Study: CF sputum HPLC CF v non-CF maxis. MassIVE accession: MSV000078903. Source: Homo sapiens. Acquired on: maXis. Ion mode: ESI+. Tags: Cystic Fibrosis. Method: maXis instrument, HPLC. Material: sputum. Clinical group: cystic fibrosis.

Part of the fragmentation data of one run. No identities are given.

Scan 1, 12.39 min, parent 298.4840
| mz | Rel. Int. |
| ---: | ---: |
| 225.099 | 16 |
| 207.089 | 13 |
| 202.110 | 11 |
| 197.106 | 11 |
| 180.075 | 10 |
| 138.067 | 14 |
| 136.076 | 11 |
| 124.068 | 15 |
| 119.051 | 11 |
| 110.072 | 100 |

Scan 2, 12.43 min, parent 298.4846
| mz | Rel. Int. |
| ---: | ---: |
| 275.129 | 15 |
| 225.096 | 15 |
| 202.112 | 17 |
| 197.102 | 16 |
| 175.120 | 11 |
| 154.093 | 11 |
| 136.077 | 25 |
| 129.099 | 12 |
| 119.052 | 13 |
| 110.072 | 100 |

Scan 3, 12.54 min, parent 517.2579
| mz | Rel. Int. |
| ---: | ---: |
| 488.738 | 21 |
| 380.186 | 14 |
| 275.133 | 22 |
| 269.160 | 21 |
| 258.105 | 22 |
| 257.125 | 14 |
| 252.136 | 13 |
| 155.081 | 100 |
| 128.093 | 19 |
| 127.088 | 87 |

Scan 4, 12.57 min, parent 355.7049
| mz | Rel. Int. |
| ---: | ---: |
| 283.176 | 19 |
| 245.135 | 8 |
| 244.129 | 100 |
| 227.104 | 10 |
| 186.123 | 26 |
| 185.093 | 10 |
| 158.098 | 9 |
| 157.097 | 46 |
| 147.075 | 12 |
| 129.103 | 47 |

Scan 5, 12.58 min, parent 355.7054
| mz | Rel. Int. |
| ---: | ---: |
| 283.175 | 30 |
| 244.130 | 100 |
| 186.126 | 21 |
| 186.095 | 8 |
| 185.093 | 10 |
| 158.100 | 8 |
| 157.098 | 60 |
| 155.082 | 12 |
| 147.075 | 22 |
| 129.101 | 29 |

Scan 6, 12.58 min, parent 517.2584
| mz | Rel. Int. |
| ---: | ---: |
| 510.242 | 17 |
| 508.252 | 22 |
| 380.196 | 17 |
| 363.163 | 13 |
| 252.135 | 36 |
| 155.082 | 100 |
| 148.079 | 13 |
| 147.075 | 26 |
| 128.091 | 18 |
| 127.087 | 79 |

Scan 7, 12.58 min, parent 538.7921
| mz | Rel. Int. |
| ---: | ---: |
| 510.615 | 10 |
| 481.343 | 9 |
| 477.271 | 9 |
| 461.676 | 9 |
| 452.715 | 9 |
| 253.139 | 13 |
| 252.135 | 25 |
| 244.129 | 27 |
| 155.082 | 100 |
| 127.086 | 42 |

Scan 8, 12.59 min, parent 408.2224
| mz | Rel. Int. |
| ---: | ---: |
| 345.694 | 13 |
| 326.679 | 12 |
| 302.037 | 10 |
| 203.102 | 11 |
| 198.121 | 17 |
| 155.082 | 32 |
| 127.117 | 10 |
| 127.086 | 100 |
| 115.086 | 15 |
| 110.069 | 14 |

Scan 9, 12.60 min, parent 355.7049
| mz | Rel. Int. |
| ---: | ---: |
| 283.176 | 34 |
| 245.135 | 11 |
| 244.129 | 100 |
| 186.124 | 21 |
| 185.091 | 12 |
| 158.100 | 12 |
| 157.097 | 64 |
| 155.083 | 10 |
| 147.078 | 14 |
| 129.103 | 32 |

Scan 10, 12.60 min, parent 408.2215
| mz | Rel. Int. |
| ---: | ---: |
| 398.171 | 6 |
| 326.682 | 13 |
| 295.101 | 7 |
| 226.119 | 11 |
| 198.124 | 10 |
| 195.114 | 8 |
| 193.097 | 9 |
| 155.082 | 35 |
| 127.087 | 100 |
| 98.062 | 9 |

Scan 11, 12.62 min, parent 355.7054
| mz | Rel. Int. |
| ---: | ---: |
| 312.177 | 10 |
| 283.176 | 27 |
| 245.131 | 18 |
| 244.130 | 100 |
| 186.124 | 18 |
| 185.090 | 14 |
| 157.097 | 71 |
| 155.080 | 9 |
| 147.078 | 24 |
| 129.102 | 23 |

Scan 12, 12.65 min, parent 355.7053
| mz | Rel. Int. |
| ---: | ---: |
| 284.183 | 19 |
| 283.176 | 41 |
| 245.130 | 26 |
| 244.128 | 100 |
| 186.123 | 31 |
| 185.093 | 26 |
| 157.097 | 98 |
| 147.078 | 29 |
| 129.103 | 34 |
| 110.071 | 32 |

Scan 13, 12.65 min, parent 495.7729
| mz | Rel. Int. |
| ---: | ---: |
| 419.229 | 12 |
| 418.721 | 35 |
| 342.186 | 8 |
| 341.182 | 57 |
| 252.135 | 28 |
| 224.137 | 17 |
| 156.084 | 10 |
| 155.082 | 100 |
| 128.088 | 10 |
| 127.088 | 94 |

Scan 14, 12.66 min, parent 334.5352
| mz | Rel. Int. |
| ---: | ---: |
| 311.183 | 22 |
| 283.186 | 22 |
| 254.162 | 100 |
| 244.130 | 38 |
| 237.133 | 43 |
| 195.113 | 41 |
| 162.114 | 26 |
| 140.082 | 21 |
| 112.086 | 23 |
| 110.072 | 30 |

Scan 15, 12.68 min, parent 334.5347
| mz | Rel. Int. |
| ---: | ---: |
| 311.182 | 22 |
| 255.161 | 23 |
| 254.162 | 100 |
| 244.128 | 54 |
| 237.135 | 22 |
| 197.102 | 17 |
| 195.112 | 46 |
| 162.114 | 20 |
| 151.124 | 18 |
| 110.072 | 16 |

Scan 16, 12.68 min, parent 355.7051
| mz | Rel. Int. |
| ---: | ---: |
| 283.176 | 21 |
| 264.166 | 14 |
| 245.129 | 12 |
| 244.129 | 100 |
| 234.095 | 18 |
| 186.126 | 16 |
| 157.097 | 56 |
| 148.081 | 14 |
| 147.080 | 15 |
| 129.103 | 22 |

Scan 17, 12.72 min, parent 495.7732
| mz | Rel. Int. |
| ---: | ---: |
| 419.223 | 13 |
| 418.721 | 10 |
| 370.195 | 10 |
| 341.182 | 18 |
| 252.135 | 42 |
| 244.130 | 9 |
| 224.139 | 11 |
| 156.086 | 14 |
| 155.082 | 100 |
| 127.087 | 64 |

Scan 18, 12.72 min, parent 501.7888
| mz | Rel. Int. |
| ---: | ---: |
| 381.696 | 12 |
| 381.196 | 24 |
| 341.183 | 72 |
| 252.135 | 63 |
| 244.129 | 33 |
| 156.087 | 19 |
| 155.083 | 100 |
| 128.093 | 12 |
| 127.086 | 68 |
| 126.059 | 16 |

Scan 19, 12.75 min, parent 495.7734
| mz | Rel. Int. |
| ---: | ---: |
| 467.250 | 7 |
| 419.730 | 9 |
| 419.233 | 7 |
| 418.724 | 8 |
| 341.178 | 11 |
| 252.134 | 17 |
| 244.127 | 7 |
| 156.085 | 9 |
| 155.082 | 100 |
| 127.087 | 58 |

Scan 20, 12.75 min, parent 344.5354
| mz | Rel. Int. |
| ---: | ---: |
| 335.147 | 14 |
| 283.180 | 38 |
| 254.164 | 42 |
| 245.113 | 60 |
| 226.162 | 13 |
| 173.129 | 16 |
| 155.081 | 31 |
| 129.103 | 21 |
| 127.086 | 100 |
| 110.071 | 23 |

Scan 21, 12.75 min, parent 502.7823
| mz | Rel. Int. |
| ---: | ---: |
| 501.281 | 17 |
| 381.203 | 26 |
| 342.184 | 33 |
| 341.182 | 100 |
| 332.681 | 21 |
| 252.134 | 27 |
| 244.128 | 29 |
| 195.111 | 12 |
| 155.082 | 62 |
| 127.086 | 25 |

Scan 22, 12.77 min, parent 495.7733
| mz | Rel. Int. |
| ---: | ---: |
| 457.252 | 14 |
| 438.238 | 11 |
| 418.725 | 31 |
| 370.196 | 12 |
| 341.180 | 27 |
| 252.136 | 32 |
| 224.140 | 12 |
| 156.085 | 15 |
| 155.082 | 100 |
| 127.087 | 52 |

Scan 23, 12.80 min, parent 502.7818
| mz | Rel. Int. |
| ---: | ---: |
| 381.703 | 15 |
| 364.191 | 9 |
| 341.182 | 100 |
| 332.679 | 14 |
| 254.157 | 9 |
| 252.133 | 12 |
| 244.127 | 32 |
| 195.113 | 13 |
| 155.083 | 60 |
| 127.086 | 14 |

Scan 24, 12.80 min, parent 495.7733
| mz | Rel. Int. |
| ---: | ---: |
| 419.217 | 27 |
| 370.200 | 21 |
| 341.182 | 31 |
| 252.136 | 24 |
| 244.138 | 19 |
| 225.084 | 11 |
| 204.088 | 20 |
| 155.082 | 100 |
| 138.060 | 14 |
| 127.086 | 56 |

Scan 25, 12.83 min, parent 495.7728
| mz | Rel. Int. |
| ---: | ---: |
| 421.234 | 13 |
| 418.715 | 10 |
| 342.176 | 16 |
| 341.182 | 34 |
| 323.177 | 11 |
| 310.169 | 14 |
| 276.102 | 11 |
| 252.139 | 21 |
| 155.081 | 78 |
| 127.086 | 100 |

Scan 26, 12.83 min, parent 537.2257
| mz | Rel. Int. |
| ---: | ---: |
| 415.170 | 13 |
| 366.210 | 11 |
| 302.155 | 13 |
| 301.151 | 17 |
| 245.137 | 23 |
| 244.129 | 100 |
| 227.102 | 16 |
| 155.080 | 23 |
| 147.076 | 24 |
| 127.085 | 13 |

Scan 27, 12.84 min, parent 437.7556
| mz | Rel. Int. |
| ---: | ---: |
| 380.230 | 25 |
| 312.178 | 14 |
| 283.175 | 11 |
| 252.131 | 22 |
| 244.129 | 21 |
| 213.126 | 27 |
| 195.113 | 12 |
| 155.082 | 100 |
| 128.089 | 9 |
| 127.087 | 100 |

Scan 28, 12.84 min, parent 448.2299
| mz | Rel. Int. |
| ---: | ---: |
| 331.160 | 45 |
| 269.156 | 24 |
| 245.131 | 15 |
| 244.129 | 100 |
| 227.104 | 13 |
| 226.119 | 22 |
| 157.097 | 14 |
| 155.082 | 40 |
| 147.075 | 34 |
| 127.087 | 34 |

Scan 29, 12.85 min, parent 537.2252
| mz | Rel. Int. |
| ---: | ---: |
| 531.215 | 12 |
| 417.204 | 13 |
| 415.158 | 13 |
| 398.129 | 23 |
| 341.147 | 12 |
| 301.151 | 20 |
| 245.132 | 22 |
| 244.129 | 100 |
| 244.078 | 17 |
| 147.078 | 19 |

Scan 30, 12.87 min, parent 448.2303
| mz | Rel. Int. |
| ---: | ---: |
| 380.194 | 13 |
| 331.163 | 37 |
| 323.173 | 17 |
| 252.132 | 13 |
| 244.130 | 100 |
| 185.091 | 14 |
| 157.098 | 13 |
| 155.080 | 44 |
| 147.076 | 35 |
| 127.085 | 27 |

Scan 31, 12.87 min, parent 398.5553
| mz | Rel. Int. |
| ---: | ---: |
| 386.212 | 12 |
| 375.201 | 10 |
| 374.694 | 16 |
| 226.116 | 10 |
| 195.114 | 20 |
| 167.119 | 32 |
| 155.082 | 88 |
| 127.087 | 100 |
| 126.055 | 36 |
| 98.060 | 16 |

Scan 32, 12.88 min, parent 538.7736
| mz | Rel. Int. |
| ---: | ---: |
| 415.154 | 15 |
| 301.147 | 23 |
| 252.136 | 26 |
| 246.132 | 15 |
| 245.129 | 30 |
| 244.130 | 100 |
| 227.101 | 12 |
| 155.081 | 15 |
| 147.076 | 26 |
| 127.087 | 13 |

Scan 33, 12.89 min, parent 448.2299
| mz | Rel. Int. |
| ---: | ---: |
| 380.197 | 14 |
| 352.193 | 16 |
| 331.160 | 56 |
| 244.129 | 100 |
| 227.103 | 18 |
| 226.119 | 21 |
| 185.096 | 17 |
| 155.083 | 35 |
| 147.077 | 42 |
| 127.086 | 32 |

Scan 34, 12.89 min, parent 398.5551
| mz | Rel. Int. |
| ---: | ---: |
| 362.183 | 21 |
| 253.127 | 25 |
| 227.111 | 15 |
| 195.116 | 22 |
| 167.118 | 32 |
| 156.080 | 23 |
| 155.081 | 51 |
| 128.092 | 15 |
| 127.086 | 100 |
| 126.056 | 61 |

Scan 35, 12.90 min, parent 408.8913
| mz | Rel. Int. |
| ---: | ---: |
| 337.676 | 10 |
| 254.160 | 15 |
| 226.118 | 43 |
| 213.124 | 16 |
| 198.124 | 28 |
| 155.082 | 47 |
| 128.089 | 9 |
| 127.087 | 100 |
| 115.086 | 15 |
| 110.071 | 19 |

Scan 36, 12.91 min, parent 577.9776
| mz | Rel. Int. |
| ---: | ---: |
| 487.266 | 17 |
| 438.739 | 12 |
| 390.207 | 11 |
| 380.190 | 17 |
| 269.163 | 11 |
| 252.135 | 10 |
| 156.086 | 18 |
| 155.081 | 100 |
| 128.090 | 11 |
| 127.087 | 93 |

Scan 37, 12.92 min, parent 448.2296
| mz | Rel. Int. |
| ---: | ---: |
| 380.194 | 17 |
| 332.167 | 22 |
| 331.160 | 60 |
| 252.137 | 12 |
| 244.129 | 100 |
| 185.091 | 36 |
| 155.081 | 36 |
| 147.076 | 29 |
| 127.086 | 54 |
| 115.087 | 13 |

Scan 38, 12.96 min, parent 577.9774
| mz | Rel. Int. |
| ---: | ---: |
| 487.764 | 16 |
| 487.261 | 14 |
| 438.736 | 11 |
| 380.194 | 9 |
| 252.134 | 13 |
| 195.116 | 12 |
| 156.085 | 21 |
| 155.082 | 100 |
| 128.091 | 14 |
| 127.087 | 100 |

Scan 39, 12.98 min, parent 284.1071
| mz | Rel. Int. |
| ---: | ---: |
| 219.076 | 9 |
| 175.120 | 7 |
| 153.060 | 12 |
| 153.042 | 25 |
| 152.057 | 100 |
| 142.014 | 7 |
| 137.110 | 7 |
| 135.030 | 30 |
| 116.069 | 8 |
| 97.080 | 8 |

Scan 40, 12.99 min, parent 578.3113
| mz | Rel. Int. |
| ---: | ---: |
| 508.250 | 11 |
| 487.764 | 10 |
| 487.265 | 20 |
| 380.188 | 16 |
| 269.158 | 10 |
| 252.137 | 13 |
| 156.087 | 8 |
| 155.082 | 97 |
| 128.091 | 8 |
| 127.087 | 100 |

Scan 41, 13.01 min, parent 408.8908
| mz | Rel. Int. |
| ---: | ---: |
| 337.681 | 15 |
| 254.161 | 18 |
| 226.118 | 43 |
| 214.123 | 12 |
| 213.123 | 23 |
| 198.123 | 33 |
| 155.083 | 50 |
| 128.090 | 15 |
| 127.086 | 100 |
| 116.071 | 11 |

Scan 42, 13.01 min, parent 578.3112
| mz | Rel. Int. |
| ---: | ---: |
| 487.266 | 13 |
| 438.729 | 13 |
| 380.189 | 19 |
| 269.159 | 17 |
| 252.139 | 20 |
| 195.111 | 10 |
| 157.086 | 11 |
| 156.083 | 26 |
| 155.082 | 100 |
| 127.087 | 92 |

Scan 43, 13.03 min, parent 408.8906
| mz | Rel. Int. |
| ---: | ---: |
| 335.135 | 14 |
| 226.120 | 37 |
| 213.124 | 37 |
| 198.122 | 16 |
| 155.082 | 69 |
| 129.065 | 15 |
| 128.092 | 30 |
| 127.087 | 100 |
| 111.072 | 14 |
| 110.071 | 45 |

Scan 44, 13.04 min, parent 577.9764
| mz | Rel. Int. |
| ---: | ---: |
| 487.271 | 10 |
| 438.750 | 12 |
| 430.213 | 8 |
| 390.715 | 8 |
| 390.208 | 8 |
| 381.694 | 8 |
| 311.136 | 8 |
| 156.084 | 16 |
| 155.082 | 52 |
| 127.087 | 100 |

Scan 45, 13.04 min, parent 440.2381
| mz | Rel. Int. |
| ---: | ---: |
| 343.169 | 13 |
| 269.144 | 14 |
| 268.142 | 55 |
| 240.144 | 19 |
| 226.118 | 14 |
| 209.093 | 14 |
| 181.099 | 13 |
| 174.090 | 10 |
| 173.092 | 100 |
| 116.069 | 39 |

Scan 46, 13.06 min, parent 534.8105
| mz | Rel. Int. |
| ---: | ---: |
| 458.261 | 21 |
| 457.757 | 27 |
| 409.228 | 9 |
| 360.704 | 10 |
| 349.188 | 17 |
| 252.134 | 40 |
| 244.130 | 26 |
| 195.113 | 8 |
| 155.082 | 100 |
| 127.087 | 42 |

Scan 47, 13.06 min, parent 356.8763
| mz | Rel. Int. |
| ---: | ---: |
| 350.188 | 21 |
| 349.187 | 39 |
| 283.178 | 29 |
| 252.135 | 26 |
| 244.130 | 100 |
| 195.113 | 33 |
| 186.125 | 22 |
| 155.082 | 31 |
| 129.103 | 39 |
| 127.086 | 18 |

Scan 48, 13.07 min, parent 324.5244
| mz | Rel. Int. |
| ---: | ---: |
| 252.136 | 36 |
| 244.129 | 100 |
| 186.123 | 24 |
| 161.098 | 16 |
| 155.082 | 63 |
| 147.075 | 18 |
| 136.077 | 17 |
| 129.102 | 24 |
| 127.087 | 26 |
| 110.071 | 38 |

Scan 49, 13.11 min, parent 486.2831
| mz | Rel. Int. |
| ---: | ---: |
| 409.732 | 7 |
| 409.231 | 15 |
| 360.707 | 7 |
| 252.135 | 31 |
| 244.128 | 9 |
| 195.114 | 10 |
| 156.086 | 14 |
| 155.082 | 100 |
| 128.090 | 12 |
| 127.087 | 63 |

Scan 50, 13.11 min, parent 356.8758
| mz | Rel. Int. |
| ---: | ---: |
| 349.188 | 77 |
| 283.179 | 38 |
| 252.135 | 76 |
| 244.130 | 100 |
| 224.141 | 31 |
| 186.123 | 28 |
| 161.099 | 56 |
| 155.082 | 86 |
| 129.102 | 50 |
| 127.087 | 54 |

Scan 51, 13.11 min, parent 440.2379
| mz | Rel. Int. |
| ---: | ---: |
| 343.171 | 25 |
| 325.163 | 16 |
| 312.167 | 13 |
| 268.141 | 56 |
| 251.112 | 24 |
| 240.145 | 40 |
| 226.116 | 28 |
| 173.092 | 100 |
| 116.071 | 48 |
| 112.089 | 23 |

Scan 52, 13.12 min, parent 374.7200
| mz | Rel. Int. |
| ---: | ---: |
| 341.187 | 38 |
| 254.162 | 43 |
| 244.135 | 19 |
| 195.114 | 22 |
| 194.128 | 12 |
| 185.102 | 26 |
| 155.083 | 47 |
| 128.088 | 15 |
| 127.086 | 100 |
| 110.071 | 19 |

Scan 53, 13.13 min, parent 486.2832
| mz | Rel. Int. |
| ---: | ---: |
| 409.233 | 15 |
| 360.708 | 9 |
| 349.184 | 5 |
| 312.184 | 6 |
| 283.182 | 6 |
| 252.134 | 20 |
| 244.129 | 5 |
| 195.115 | 8 |
| 155.082 | 100 |
| 127.088 | 51 |

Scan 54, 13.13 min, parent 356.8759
| mz | Rel. Int. |
| ---: | ---: |
| 349.188 | 85 |
| 283.174 | 38 |
| 252.134 | 79 |
| 244.129 | 100 |
| 195.111 | 36 |
| 186.122 | 58 |
| 161.099 | 31 |
| 155.081 | 51 |
| 129.102 | 56 |
| 127.087 | 66 |

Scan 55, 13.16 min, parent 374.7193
| mz | Rel. Int. |
| ---: | ---: |
| 341.185 | 37 |
| 255.163 | 21 |
| 254.160 | 20 |
| 244.129 | 30 |
| 224.146 | 12 |
| 195.109 | 13 |
| 194.130 | 20 |
| 185.104 | 20 |
| 155.082 | 63 |
| 127.087 | 100 |

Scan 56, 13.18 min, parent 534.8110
| mz | Rel. Int. |
| ---: | ---: |
| 457.759 | 20 |
| 360.704 | 12 |
| 349.189 | 12 |
| 252.134 | 46 |
| 244.128 | 12 |
| 224.139 | 9 |
| 156.085 | 12 |
| 155.082 | 100 |
| 127.087 | 37 |
| 126.056 | 9 |

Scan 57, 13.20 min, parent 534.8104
| mz | Rel. Int. |
| ---: | ---: |
| 458.254 | 16 |
| 457.757 | 20 |
| 360.707 | 9 |
| 349.186 | 14 |
| 253.137 | 9 |
| 252.133 | 34 |
| 244.131 | 14 |
| 156.086 | 8 |
| 155.082 | 100 |
| 127.087 | 42 |

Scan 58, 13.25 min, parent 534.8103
| mz | Rel. Int. |
| ---: | ---: |
| 458.259 | 12 |
| 457.762 | 20 |
| 349.185 | 25 |
| 252.133 | 43 |
| 224.140 | 13 |
| 195.111 | 15 |
| 156.083 | 9 |
| 155.082 | 100 |
| 129.103 | 9 |
| 127.087 | 55 |

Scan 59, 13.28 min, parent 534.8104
| mz | Rel. Int. |
| ---: | ---: |
| 457.750 | 18 |
| 409.239 | 13 |
| 360.707 | 16 |
| 349.191 | 14 |
| 252.134 | 29 |
| 206.123 | 10 |
| 155.082 | 100 |
| 129.102 | 9 |
| 127.087 | 71 |
| 126.052 | 21 |

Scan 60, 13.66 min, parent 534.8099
| mz | Rel. Int. |
| ---: | ---: |
| 457.756 | 22 |
| 455.145 | 10 |
| 361.219 | 10 |
| 349.189 | 14 |
| 252.135 | 28 |
| 244.129 | 13 |
| 195.114 | 12 |
| 156.080 | 16 |
| 155.082 | 100 |
| 127.086 | 25 |

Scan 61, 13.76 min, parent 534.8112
| mz | Rel. Int. |
| ---: | ---: |
| 458.762 | 17 |
| 457.757 | 52 |
| 360.704 | 21 |
| 349.189 | 44 |
| 252.132 | 33 |
| 244.128 | 23 |
| 195.116 | 16 |
| 156.085 | 42 |
| 155.081 | 100 |
| 127.087 | 69 |

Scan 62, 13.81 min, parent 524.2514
| mz | Rel. Int. |
| ---: | ---: |
| 279.099 | 14 |
| 251.107 | 14 |
| 250.158 | 9 |
| 249.159 | 60 |
| 248.087 | 29 |
| 231.062 | 33 |
| 188.064 | 9 |
| 172.045 | 9 |
| 136.075 | 100 |
| 133.060 | 24 |

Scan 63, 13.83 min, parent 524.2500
| mz | Rel. Int. |
| ---: | ---: |
| 279.095 | 18 |
| 251.104 | 16 |
| 250.162 | 16 |
| 249.161 | 81 |
| 248.087 | 41 |
| 231.061 | 23 |
| 230.079 | 22 |
| 137.078 | 24 |
| 136.076 | 100 |
| 133.062 | 36 |

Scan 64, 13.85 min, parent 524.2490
| mz | Rel. Int. |
| ---: | ---: |
| 279.097 | 23 |
| 277.161 | 14 |
| 251.107 | 19 |
| 249.160 | 96 |
| 248.088 | 69 |
| 231.061 | 36 |
| 213.050 | 18 |
| 171.038 | 15 |
| 136.077 | 100 |
| 133.061 | 46 |

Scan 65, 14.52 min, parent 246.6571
| mz | Rel. Int. |
| ---: | ---: |
| 233.142 | 15 |
| 232.141 | 100 |
| 215.114 | 22 |
| 197.101 | 41 |
| 169.108 | 18 |
| 166.084 | 31 |
| 158.093 | 16 |
| 140.084 | 32 |
| 120.082 | 32 |
| 115.088 | 23 |

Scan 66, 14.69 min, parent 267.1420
| mz | Rel. Int. |
| ---: | ---: |
| 194.102 | 8 |
| 180.082 | 7 |
| 159.987 | 7 |
| 146.060 | 6 |
| 121.086 | 19 |
| 120.081 | 100 |
| 119.069 | 7 |
| 118.064 | 7 |
| 113.077 | 7 |
| 103.058 | 15 |

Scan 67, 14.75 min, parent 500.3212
| mz | Rel. Int. |
| ---: | ---: |
| 289.153 | 10 |
| 288.155 | 15 |
| 229.156 | 9 |
| 215.150 | 12 |
| 213.158 | 36 |
| 199.107 | 18 |
| 188.110 | 9 |
| 187.108 | 100 |
| 185.165 | 41 |
| 181.098 | 20 |

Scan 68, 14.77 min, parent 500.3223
| mz | Rel. Int. |
| ---: | ---: |
| 383.226 | 7 |
| 288.151 | 17 |
| 244.135 | 8 |
| 215.140 | 8 |
| 213.162 | 23 |
| 188.109 | 13 |
| 187.108 | 100 |
| 185.165 | 27 |
| 181.096 | 12 |
| 120.079 | 7 |

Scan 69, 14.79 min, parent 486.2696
| mz | Rel. Int. |
| ---: | ---: |
| 258.109 | 10 |
| 240.099 | 12 |
| 230.157 | 20 |
| 229.156 | 100 |
| 224.073 | 8 |
| 223.072 | 9 |
| 206.047 | 8 |
| 147.076 | 22 |
| 129.066 | 54 |
| 102.055 | 9 |

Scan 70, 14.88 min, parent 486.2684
| mz | Rel. Int. |
| ---: | ---: |
| 339.207 | 8 |
| 241.088 | 16 |
| 240.095 | 18 |
| 230.158 | 16 |
| 229.156 | 100 |
| 195.074 | 10 |
| 183.147 | 8 |
| 147.076 | 26 |
| 129.067 | 25 |
| 102.054 | 13 |

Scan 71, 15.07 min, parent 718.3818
| mz | Rel. Int. |
| ---: | ---: |
| 503.292 | 17 |
| 502.285 | 45 |
| 500.235 | 20 |
| 482.225 | 100 |
| 464.215 | 26 |
| 397.246 | 33 |
| 383.153 | 23 |
| 365.148 | 21 |
| 284.160 | 22 |
| 266.152 | 28 |

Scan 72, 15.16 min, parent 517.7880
| mz | Rel. Int. |
| ---: | ---: |
| 446.255 | 11 |
| 389.196 | 15 |
| 357.139 | 11 |
| 288.112 | 21 |
| 230.152 | 16 |
| 202.088 | 20 |
| 201.087 | 100 |
| 173.091 | 68 |
| 132.104 | 18 |
| 102.054 | 24 |

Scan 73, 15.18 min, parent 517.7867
| mz | Rel. Int. |
| ---: | ---: |
| 409.234 | 19 |
| 288.120 | 35 |
| 270.108 | 18 |
| 243.132 | 16 |
| 230.104 | 16 |
| 201.087 | 75 |
| 174.096 | 23 |
| 173.092 | 100 |
| 132.103 | 23 |
| 102.058 | 15 |

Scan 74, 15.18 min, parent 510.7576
| mz | Rel. Int. |
| ---: | ---: |
| 390.181 | 9 |
| 389.184 | 17 |
| 261.123 | 6 |
| 245.133 | 18 |
| 244.129 | 100 |
| 233.131 | 5 |
| 227.102 | 7 |
| 209.089 | 7 |
| 147.078 | 8 |
| 101.070 | 7 |

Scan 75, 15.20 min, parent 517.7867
| mz | Rel. Int. |
| ---: | ---: |
| 446.262 | 21 |
| 288.122 | 18 |
| 244.130 | 18 |
| 230.152 | 25 |
| 202.090 | 15 |
| 201.089 | 100 |
| 173.093 | 91 |
| 155.084 | 16 |
| 132.102 | 21 |
| 102.055 | 24 |

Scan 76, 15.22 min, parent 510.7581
| mz | Rel. Int. |
| ---: | ---: |
| 390.185 | 7 |
| 389.184 | 18 |
| 372.184 | 6 |
| 323.169 | 8 |
| 245.134 | 14 |
| 244.129 | 100 |
| 227.104 | 12 |
| 226.120 | 12 |
| 147.078 | 16 |
| 115.090 | 7 |

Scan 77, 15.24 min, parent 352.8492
| mz | Rel. Int. |
| ---: | ---: |
| 324.158 | 28 |
| 315.157 | 16 |
| 310.156 | 22 |
| 263.140 | 16 |
| 225.100 | 20 |
| 197.103 | 19 |
| 120.082 | 50 |
| 112.088 | 26 |
| 111.074 | 31 |
| 110.071 | 100 |

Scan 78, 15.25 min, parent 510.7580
| mz | Rel. Int. |
| ---: | ---: |
| 390.187 | 13 |
| 389.185 | 20 |
| 261.123 | 9 |
| 245.135 | 22 |
| 244.129 | 100 |
| 227.126 | 11 |
| 227.098 | 9 |
| 226.116 | 23 |
| 209.090 | 10 |
| 147.076 | 15 |

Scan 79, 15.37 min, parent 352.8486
| mz | Rel. Int. |
| ---: | ---: |
| 351.197 | 15 |
| 310.155 | 34 |
| 301.145 | 27 |
| 225.100 | 23 |
| 224.125 | 11 |
| 179.090 | 19 |
| 136.076 | 17 |
| 121.037 | 11 |
| 120.081 | 43 |
| 110.071 | 100 |

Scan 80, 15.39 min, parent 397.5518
| mz | Rel. Int. |
| ---: | ---: |
| 380.178 | 20 |
| 333.177 | 17 |
| 295.171 | 20 |
| 294.171 | 38 |
| 260.143 | 29 |
| 205.095 | 20 |
| 188.071 | 100 |
| 159.090 | 20 |
| 146.060 | 27 |
| 144.080 | 19 |

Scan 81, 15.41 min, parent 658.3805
| mz | Rel. Int. |
| ---: | ---: |
| 544.269 | 5 |
| 519.298 | 7 |
| 481.290 | 7 |
| 449.218 | 5 |
| 435.248 | 9 |
| 387.224 | 5 |
| 386.725 | 8 |
| 338.205 | 5 |
| 280.137 | 35 |
| 279.134 | 100 |

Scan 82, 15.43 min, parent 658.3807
| mz | Rel. Int. |
| ---: | ---: |
| 545.289 | 6 |
| 544.273 | 7 |
| 519.298 | 9 |
| 481.291 | 15 |
| 447.225 | 6 |
| 435.258 | 8 |
| 368.204 | 6 |
| 281.134 | 6 |
| 280.139 | 16 |
| 279.134 | 100 |

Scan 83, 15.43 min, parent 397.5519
| mz | Rel. Int. |
| ---: | ---: |
| 333.178 | 20 |
| 324.665 | 28 |
| 294.167 | 58 |
| 260.141 | 22 |
| 246.147 | 20 |
| 205.097 | 24 |
| 188.070 | 100 |
| 159.090 | 32 |
| 146.060 | 19 |
| 101.070 | 16 |

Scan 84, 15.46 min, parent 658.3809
| mz | Rel. Int. |
| ---: | ---: |
| 519.295 | 13 |
| 483.781 | 7 |
| 482.284 | 8 |
| 481.287 | 17 |
| 435.753 | 8 |
| 435.253 | 11 |
| 387.228 | 7 |
| 386.725 | 10 |
| 280.139 | 24 |
| 279.133 | 100 |

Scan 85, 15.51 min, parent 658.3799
| mz | Rel. Int. |
| ---: | ---: |
| 641.326 | 14 |
| 578.339 | 6 |
| 519.799 | 8 |
| 519.302 | 9 |
| 482.274 | 7 |
| 481.288 | 8 |
| 447.206 | 7 |
| 416.039 | 6 |
| 280.138 | 16 |
| 279.133 | 100 |

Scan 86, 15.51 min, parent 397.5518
| mz | Rel. Int. |
| ---: | ---: |
| 355.160 | 30 |
| 333.177 | 28 |
| 294.168 | 49 |
| 277.141 | 30 |
| 263.134 | 25 |
| 260.146 | 36 |
| 188.071 | 100 |
| 159.092 | 40 |
| 146.062 | 33 |
| 120.082 | 28 |

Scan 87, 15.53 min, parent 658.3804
| mz | Rel. Int. |
| ---: | ---: |
| 658.376 | 20 |
| 544.280 | 11 |
| 520.319 | 8 |
| 481.279 | 16 |
| 454.204 | 8 |
| 386.725 | 12 |
| 280.142 | 15 |
| 279.134 | 100 |
| 229.773 | 8 |
| 186.108 | 9 |

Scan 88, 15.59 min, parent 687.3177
| mz | Rel. Int. |
| ---: | ---: |
| 411.155 | 33 |
| 280.102 | 11 |
| 279.097 | 31 |
| 278.157 | 15 |
| 277.155 | 100 |
| 250.163 | 15 |
| 249.160 | 49 |
| 248.089 | 26 |
| 136.076 | 61 |
| 133.060 | 25 |

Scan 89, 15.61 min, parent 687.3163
| mz | Rel. Int. |
| ---: | ---: |
| 556.248 | 15 |
| 440.217 | 16 |
| 411.152 | 29 |
| 279.145 | 18 |
| 279.099 | 50 |
| 277.153 | 100 |
| 249.160 | 40 |
| 248.086 | 51 |
| 136.076 | 83 |
| 133.062 | 18 |

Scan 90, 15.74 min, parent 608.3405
| mz | Rel. Int. |
| ---: | ---: |
| 430.229 | 20 |
| 315.176 | 11 |
| 235.113 | 17 |
| 234.110 | 100 |
| 201.122 | 19 |
| 174.129 | 12 |
| 173.129 | 26 |
| 159.092 | 11 |
| 147.076 | 60 |
| 130.054 | 13 |

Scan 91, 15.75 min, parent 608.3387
| mz | Rel. Int. |
| ---: | ---: |
| 387.200 | 17 |
| 315.178 | 8 |
| 235.114 | 14 |
| 234.109 | 100 |
| 216.098 | 14 |
| 201.123 | 21 |
| 173.130 | 10 |
| 159.094 | 29 |
| 147.076 | 36 |
| 130.052 | 16 |

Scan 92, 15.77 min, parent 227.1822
| mz | Rel. Int. |
| ---: | ---: |
| 209.168 | 16 |
| 154.975 | 9 |
| 136.957 | 9 |
| 118.966 | 15 |
| 118.941 | 10 |
| 101.116 | 9 |
| 101.095 | 9 |
| 100.955 | 11 |
| 100.113 | 100 |
| 99.971 | 8 |

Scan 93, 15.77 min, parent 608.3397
| mz | Rel. Int. |
| ---: | ---: |
| 387.206 | 16 |
| 315.183 | 10 |
| 235.111 | 17 |
| 234.109 | 100 |
| 217.081 | 10 |
| 201.122 | 25 |
| 173.128 | 27 |
| 159.093 | 14 |
| 147.077 | 44 |
| 130.048 | 12 |

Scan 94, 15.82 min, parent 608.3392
| mz | Rel. Int. |
| ---: | ---: |
| 235.117 | 16 |
| 234.108 | 100 |
| 217.085 | 13 |
| 216.094 | 14 |
| 201.121 | 28 |
| 187.108 | 13 |
| 173.127 | 31 |
| 159.089 | 18 |
| 147.077 | 35 |
| 130.047 | 20 |

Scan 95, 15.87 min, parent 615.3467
| mz | Rel. Int. |
| ---: | ---: |
| 430.235 | 34 |
| 387.205 | 16 |
| 235.111 | 39 |
| 234.109 | 100 |
| 217.083 | 16 |
| 201.122 | 39 |
| 173.128 | 21 |
| 159.092 | 38 |
| 147.075 | 67 |
| 130.050 | 28 |

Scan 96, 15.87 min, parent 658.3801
| mz | Rel. Int. |
| ---: | ---: |
| 580.297 | 10 |
| 544.263 | 15 |
| 484.278 | 9 |
| 481.285 | 14 |
| 435.265 | 13 |
| 386.731 | 15 |
| 368.208 | 10 |
| 280.139 | 17 |
| 279.133 | 100 |
| 261.164 | 9 |

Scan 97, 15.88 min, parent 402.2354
| mz | Rel. Int. |
| ---: | ---: |
| 384.199 | 10 |
| 351.176 | 9 |
| 302.672 | 15 |
| 302.160 | 11 |
| 254.162 | 11 |
| 237.132 | 17 |
| 203.103 | 9 |
| 201.122 | 13 |
| 174.132 | 23 |
| 173.130 | 100 |

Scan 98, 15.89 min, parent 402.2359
| mz | Rel. Int. |
| ---: | ---: |
| 402.239 | 8 |
| 373.236 | 11 |
| 302.671 | 8 |
| 293.157 | 7 |
| 254.161 | 19 |
| 237.138 | 10 |
| 203.104 | 9 |
| 201.122 | 19 |
| 174.131 | 18 |
| 173.129 | 100 |

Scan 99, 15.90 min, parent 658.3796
| mz | Rel. Int. |
| ---: | ---: |
| 519.306 | 10 |
| 482.292 | 16 |
| 481.292 | 17 |
| 396.228 | 9 |
| 281.133 | 15 |
| 280.141 | 24 |
| 279.135 | 100 |
| 249.159 | 9 |
| 166.081 | 9 |
| 148.062 | 10 |

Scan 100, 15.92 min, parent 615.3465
| mz | Rel. Int. |
| ---: | ---: |
| 515.273 | 10 |
| 430.227 | 24 |
| 353.182 | 11 |
| 235.110 | 17 |
| 234.108 | 100 |
| 201.123 | 14 |
| 173.128 | 34 |
| 159.091 | 15 |
| 147.077 | 27 |
| 131.058 | 12 |

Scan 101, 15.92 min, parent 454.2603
| mz | Rel. Int. |
| ---: | ---: |
| 355.160 | 13 |
| 325.185 | 19 |
| 249.158 | 10 |
| 230.158 | 16 |
| 229.154 | 100 |
| 227.178 | 13 |
| 227.100 | 18 |
| 226.116 | 15 |
| 183.146 | 9 |
| 182.083 | 9 |

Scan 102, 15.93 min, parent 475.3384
| mz | Rel. Int. |
| ---: | ---: |
| 345.176 | 9 |
| 310.176 | 10 |
| 292.172 | 9 |
| 250.162 | 12 |
| 249.158 | 100 |
| 201.123 | 9 |
| 136.088 | 10 |
| 129.065 | 11 |
| 120.081 | 19 |
| 110.070 | 12 |

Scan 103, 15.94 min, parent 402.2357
| mz | Rel. Int. |
| ---: | ---: |
| 350.161 | 7 |
| 302.168 | 5 |
| 254.161 | 14 |
| 237.133 | 7 |
| 203.102 | 7 |
| 201.123 | 12 |
| 174.133 | 11 |
| 173.128 | 100 |
| 143.120 | 5 |
| 136.075 | 6 |

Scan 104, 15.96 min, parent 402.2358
| mz | Rel. Int. |
| ---: | ---: |
| 384.208 | 7 |
| 302.167 | 10 |
| 254.163 | 16 |
| 250.118 | 9 |
| 237.137 | 7 |
| 203.136 | 13 |
| 201.122 | 14 |
| 174.132 | 16 |
| 173.129 | 100 |
| 128.107 | 8 |

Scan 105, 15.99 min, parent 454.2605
| mz | Rel. Int. |
| ---: | ---: |
| 405.214 | 12 |
| 355.163 | 41 |
| 325.184 | 14 |
| 308.164 | 13 |
| 230.160 | 16 |
| 229.155 | 100 |
| 227.103 | 23 |
| 226.118 | 16 |
| 209.090 | 34 |
| 132.104 | 12 |

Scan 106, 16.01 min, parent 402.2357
| mz | Rel. Int. |
| ---: | ---: |
| 302.163 | 8 |
| 273.169 | 8 |
| 254.158 | 19 |
| 237.134 | 11 |
| 203.138 | 18 |
| 203.099 | 7 |
| 201.123 | 40 |
| 197.126 | 10 |
| 174.133 | 8 |
| 173.129 | 100 |

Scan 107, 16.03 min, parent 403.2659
| mz | Rel. Int. |
| ---: | ---: |
| 254.160 | 12 |
| 237.135 | 24 |
| 203.104 | 12 |
| 201.125 | 29 |
| 174.130 | 20 |
| 173.130 | 100 |
| 159.090 | 14 |
| 136.078 | 20 |
| 129.104 | 15 |
| 110.069 | 13 |

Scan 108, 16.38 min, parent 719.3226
| mz | Rel. Int. |
| ---: | ---: |
| 719.313 | 17 |
| 499.214 | 21 |
| 441.186 | 21 |
| 337.160 | 15 |
| 336.154 | 64 |
| 279.134 | 100 |
| 221.091 | 13 |
| 155.081 | 21 |
| 136.077 | 38 |
| 127.086 | 19 |

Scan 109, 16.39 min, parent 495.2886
| mz | Rel. Int. |
| ---: | ---: |
| 395.221 | 8 |
| 342.699 | 8 |
| 253.117 | 8 |
| 226.120 | 6 |
| 202.128 | 7 |
| 201.126 | 28 |
| 174.133 | 13 |
| 173.129 | 100 |
| 116.071 | 8 |
| 106.051 | 9 |

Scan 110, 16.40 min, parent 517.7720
| mz | Rel. Int. |
| ---: | ---: |
| 483.224 | 10 |
| 415.237 | 14 |
| 359.162 | 16 |
| 211.146 | 20 |
| 206.099 | 11 |
| 205.097 | 100 |
| 188.070 | 70 |
| 183.149 | 15 |
| 159.089 | 14 |
| 133.083 | 9 |

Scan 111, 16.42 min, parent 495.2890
| mz | Rel. Int. |
| ---: | ---: |
| 395.214 | 8 |
| 389.199 | 7 |
| 253.122 | 7 |
| 202.128 | 12 |
| 201.123 | 19 |
| 174.130 | 16 |
| 173.128 | 100 |
| 120.083 | 11 |
| 116.072 | 13 |
| 106.050 | 21 |

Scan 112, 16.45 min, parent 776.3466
| mz | Rel. Int. |
| ---: | ---: |
| 501.231 | 14 |
| 498.193 | 16 |
| 337.161 | 30 |
| 336.154 | 64 |
| 280.138 | 29 |
| 279.134 | 100 |
| 221.093 | 19 |
| 203.100 | 14 |
| 193.099 | 17 |
| 136.074 | 18 |

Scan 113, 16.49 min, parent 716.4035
| mz | Rel. Int. |
| ---: | ---: |
| 627.332 | 50 |
| 515.259 | 37 |
| 514.251 | 96 |
| 500.309 | 98 |
| 496.238 | 100 |
| 401.169 | 37 |
| 383.156 | 46 |
| 365.144 | 44 |
| 298.177 | 44 |
| 280.166 | 60 |

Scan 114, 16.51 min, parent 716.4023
| mz | Rel. Int. |
| ---: | ---: |
| 627.331 | 44 |
| 609.323 | 32 |
| 514.247 | 49 |
| 500.311 | 72 |
| 496.241 | 100 |
| 411.262 | 40 |
| 401.166 | 52 |
| 383.157 | 34 |
| 298.177 | 59 |
| 280.167 | 40 |

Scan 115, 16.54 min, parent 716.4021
| mz | Rel. Int. |
| ---: | ---: |
| 627.334 | 30 |
| 514.250 | 54 |
| 500.310 | 100 |
| 496.241 | 76 |
| 478.230 | 34 |
| 468.242 | 37 |
| 411.260 | 31 |
| 401.162 | 36 |
| 298.175 | 50 |
| 280.166 | 56 |

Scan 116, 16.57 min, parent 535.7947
| mz | Rel. Int. |
| ---: | ---: |
| 488.257 | 12 |
| 389.176 | 14 |
| 355.163 | 26 |
| 292.125 | 37 |
| 275.106 | 16 |
| 258.073 | 13 |
| 229.155 | 100 |
| 197.130 | 15 |
| 181.095 | 17 |
| 136.078 | 12 |

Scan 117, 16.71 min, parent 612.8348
| mz | Rel. Int. |
| ---: | ---: |
| 583.315 | 19 |
| 544.261 | 12 |
| 446.200 | 20 |
| 397.690 | 8 |
| 355.157 | 18 |
| 339.198 | 8 |
| 230.157 | 11 |
| 229.154 | 100 |
| 212.070 | 9 |
| 101.071 | 8 |

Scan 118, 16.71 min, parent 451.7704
| mz | Rel. Int. |
| ---: | ---: |
| 401.231 | 8 |
| 352.195 | 11 |
| 302.164 | 14 |
| 293.162 | 9 |
| 254.163 | 19 |
| 238.139 | 8 |
| 201.125 | 16 |
| 173.128 | 100 |
| 136.075 | 12 |
| 119.047 | 8 |
